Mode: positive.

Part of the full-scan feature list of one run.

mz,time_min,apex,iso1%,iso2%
139.044,5.89,3.3e1,-,-
159.970,5.89,1.2e1,-,-
235.977,5.89,1.2e1,-,-
171.994,5.89,9.1e0,-,-
112.968,5.91,1.8e1,-,-
115.974,5.92,1.8e1,-,-
1713.492,5.94,9.1e0,-,-
186.957,5.95,4.3e1,-,-
159.955,5.96,9.1e0,-,-
158.002,5.98,3.5e1,-,-
117.946,5.99,1.2e1,-,-
100.513,6.00,1.4e1,-,-
145.930,6.01,1.2e1,-,-
169.971,6.01,1.1e1,-,-
111.523,6.01,8.1e0,-,-
111.988,6.02,2.6e1,-,-
110.021,6.02,1.8e1,-,-
139.993,6.02,9.1e0,-,-
158.006,6.05,4.1e1,-,-
353.076,6.05,1.3e1,-,-
155.974,6.05,1.0e1,-,-
659.161,6.06,3.4e1,-,-
1466.557,6.06,6.1e0,-,-
143.042,6.07,1.0e1,-,-
115.971,6.08,1.9e1,-,-
171.990,6.08,1.2e1,-,-
102.018,6.10,2.0e1,-,-
130.013,6.11,2.2e1,-,-
141.961,6.15,3.3e1,-,-
176.977,6.16,6.1e0,-,-
139.997,6.16,9.9e0,-,-
186.959,6.17,4.2e1,-,-
159.972,6.17,1.4e1,-,-
158.005,6.18,3.8e1,-,-
110.024,6.18,2.2e1,-,-
102.098,6.20,7.1e0,-,-
149.964,6.21,6.1e0,-,-
130.016,6.22,1.3e1,-,-
139.027,6.22,6.1e0,-,-
100.513,6.24,1.3e1,-,-
113.016,6.24,1.0e1,-,-
131.971,6.24,6.1e0,-,-
316.141,6.25,1.2e1,-,-
158.003,6.27,3.7e1,-,-
689.162,6.28,5.2e1,-,-
114.974,6.28,1.2e1,-,-
115.972,6.29,1.7e1,-,-
116.979,6.29,8.1e0,-,-
126.961,6.29,5.9e0,-,-
111.526,6.30,1.2e1,-,-
481.288,6.32,2.1e1,-,-
131.970,6.32,6.9e0,-,-
176.973,6.32,6.5e0,-,-
669.134,6.33,2.0e1,-,-
715.263,6.33,6.1e0,-,-
186.956,6.34,4.6e1,-,-
475.093,6.34,8.1e0,-,-
156.978,6.35,1.0e1,-,-
110.022,6.36,1.7e1,-,-
130.014,6.36,1.6e1,-,-
1461.432,6.36,8.1e0,-,-
171.996,6.37,1.3e1,-,-
114.975,6.37,1.1e1,-,-
111.521,6.37,9.1e0,-,-
873.107,6.38,6.1e0,-,-
112.959,6.38,1.0e1,-,-
117.970,6.38,7.1e0,-,-
186.960,6.40,4.8e1,-,-
761.165,6.40,3.8e1,-,-
159.965,6.40,1.2e1,-,-
391.277,6.40,5.9e0,-,-
154.998,6.41,1.4e1,-,-
137.975,6.43,9.1e0,-,-
100.513,6.45,1.3e1,-,-
117.939,6.46,6.1e0,-,-
186.955,6.47,3.9e1,-,-
156.967,6.47,1.4e1,-,-
419.072,6.48,2.5e1,-,-
115.970,6.49,2.3e1,-,-
111.521,6.50,6.1e0,-,-
128.956,6.52,5.7e1,-,-
112.963,6.53,1.8e1,-,-
169.978,6.53,1.7e1,-,-
116.979,6.54,5.1e0,-,-
143.964,6.55,1.2e1,-,-
114.973,6.57,1.0e1,-,-
141.963,6.58,3.7e1,-,-
130.011,6.59,2.4e1,-,-
241.885,6.59,1.4e1,-,-
111.525,6.59,1.0e1,-,-
158.006,6.60,4.6e1,-,-
315.216,6.61,1.8e1,-,-
137.990,6.62,8.1e0,-,-
143.967,6.63,9.1e0,-,-
126.961,6.63,6.1e0,-,-
102.096,6.63,6.1e0,-,-
549.278,6.64,2.3e1,-,-
159.967,6.64,1.5e1,-,-
184.974,6.64,1.1e1,-,-
140.968,6.64,8.9e0,-,-
